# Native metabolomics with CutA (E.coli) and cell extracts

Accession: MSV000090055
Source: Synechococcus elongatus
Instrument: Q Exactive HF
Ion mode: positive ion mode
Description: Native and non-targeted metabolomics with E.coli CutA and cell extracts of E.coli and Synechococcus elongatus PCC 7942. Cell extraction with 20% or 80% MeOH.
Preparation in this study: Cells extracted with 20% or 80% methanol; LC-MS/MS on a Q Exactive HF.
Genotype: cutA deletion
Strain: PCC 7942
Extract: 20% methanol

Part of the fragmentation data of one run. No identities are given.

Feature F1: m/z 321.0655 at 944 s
strong (>30%): 229.018 199.008
medium (5-30%): 154.982 211.008 180.998 172.992 228.978 168.997
weak (<5%): 142.982 172.953

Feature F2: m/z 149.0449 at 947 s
strong (>30%): 91.058 149.045 93.037 73.047 75.027
medium (5-30%): 121.028 90.948 121.039 127.151

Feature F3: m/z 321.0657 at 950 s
strong (>30%): 229.019 199.008
medium (5-30%): 154.982 211.008 172.993 180.998 303.315 142.982 168.998
weak (<5%): 228.979

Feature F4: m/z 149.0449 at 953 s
strong (>30%): 91.058 149.045 93.037 73.048
medium (5-30%): 121.028 75.027 121.065 65.039 101.031

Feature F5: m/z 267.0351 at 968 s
strong (>30%): 91.058 73.047 229.003
medium (5-30%): 252.982 55.041 227.021

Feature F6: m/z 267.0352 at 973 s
strong (>30%): 91.058 73.047
medium (5-30%): 229.002 267.032 252.984 227.022 265.019 101.000 225.042 217.790

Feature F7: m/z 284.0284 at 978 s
strong (>30%): 269.998 269.975 91.058
medium (5-30%): 93.055 255.982 151.068 92.860 92.057 85.872

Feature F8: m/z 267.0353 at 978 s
strong (>30%): 91.058 73.047 229.001
medium (5-30%): 252.984 267.032 265.020 203.781 227.021 182.134

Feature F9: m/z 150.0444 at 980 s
strong (>30%): 132.066 91.058 150.046 108.081 81.070 104.071 132.102 93.037 94.037 92.057

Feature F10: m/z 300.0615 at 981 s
strong (>30%): 286.028 269.996
medium (5-30%): 285.027 146.983 300.062 198.163 268.021 262.110 153.937 50.035

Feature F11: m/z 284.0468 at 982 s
strong (>30%): 269.978 270.002 284.050 91.058
medium (5-30%): 73.047 93.054 282.057

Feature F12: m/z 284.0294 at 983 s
strong (>30%): 269.977 269.999 91.058 73.048
medium (5-30%): 93.055 268.010 166.164

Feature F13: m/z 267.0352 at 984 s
strong (>30%): 91.058 73.047 229.002
medium (5-30%): 252.983 265.019 227.022

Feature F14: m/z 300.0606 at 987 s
strong (>30%): 286.028 91.058 269.998
medium (5-30%): 284.049 55.954

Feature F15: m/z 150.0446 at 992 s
strong (>30%): 150.045 132.065 132.101 81.070 108.081 108.056 91.058
medium (5-30%): 104.071 56.050 122.081

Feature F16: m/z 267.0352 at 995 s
strong (>30%): 91.058 73.047
medium (5-30%): 229.000 252.984 267.035 227.022 265.021
weak (<5%): 256.240

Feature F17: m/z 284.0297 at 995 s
strong (>30%): 269.998 269.975 91.058
medium (5-30%): 73.047 198.913 166.888 93.054 271.731

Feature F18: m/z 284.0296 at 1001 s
strong (>30%): 269.977 269.999 91.058 73.047
medium (5-30%): 93.054 267.996 100.929 62.025

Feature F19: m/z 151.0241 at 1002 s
strong (>30%): 109.065 107.086 109.102 151.024 81.070 93.055 123.117 105.070 93.070 90.055

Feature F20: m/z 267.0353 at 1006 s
strong (>30%): 91.058 73.047 229.002
medium (5-30%): 252.983 267.035 265.020 227.021 247.012 53.958

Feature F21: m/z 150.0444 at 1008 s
strong (>30%): 150.045 132.065 108.081 91.058 81.070 132.102 93.037 88.076 104.071 70.065

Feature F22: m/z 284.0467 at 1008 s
strong (>30%): 269.978 270.001 91.058 284.051
medium (5-30%): 267.996 228.041 69.898 187.198 132.013 58.896

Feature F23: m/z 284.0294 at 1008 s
strong (>30%): 269.976 269.999 91.058
medium (5-30%): 73.047 93.054 124.949

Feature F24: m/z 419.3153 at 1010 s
strong (>30%): 71.086 149.023 85.102 57.071
weak (<5%): 97.939 74.036

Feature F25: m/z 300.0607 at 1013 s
strong (>30%): 286.029 269.996 221.200
medium (5-30%): 300.061 91.058 58.072 51.936 180.180 106.900 61.000

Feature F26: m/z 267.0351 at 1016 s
strong (>30%): 91.058 73.047
medium (5-30%): 229.002 252.983 265.021 267.032 227.022 211.027 225.044 247.011

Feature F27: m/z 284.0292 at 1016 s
strong (>30%): 269.976 269.998 91.057 73.047
medium (5-30%): 93.055 268.994

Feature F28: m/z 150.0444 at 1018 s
strong (>30%): 150.045 132.102 132.066 92.057 108.081 93.037 91.058 73.047 81.070 74.047

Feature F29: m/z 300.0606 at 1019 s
strong (>30%): 286.029 221.180 269.997 284.049
medium (5-30%): 91.058 97.962 192.000 168.195

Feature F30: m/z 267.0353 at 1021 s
strong (>30%): 91.058 73.047
medium (5-30%): 229.002 252.984 267.035 227.021 265.020 251.006
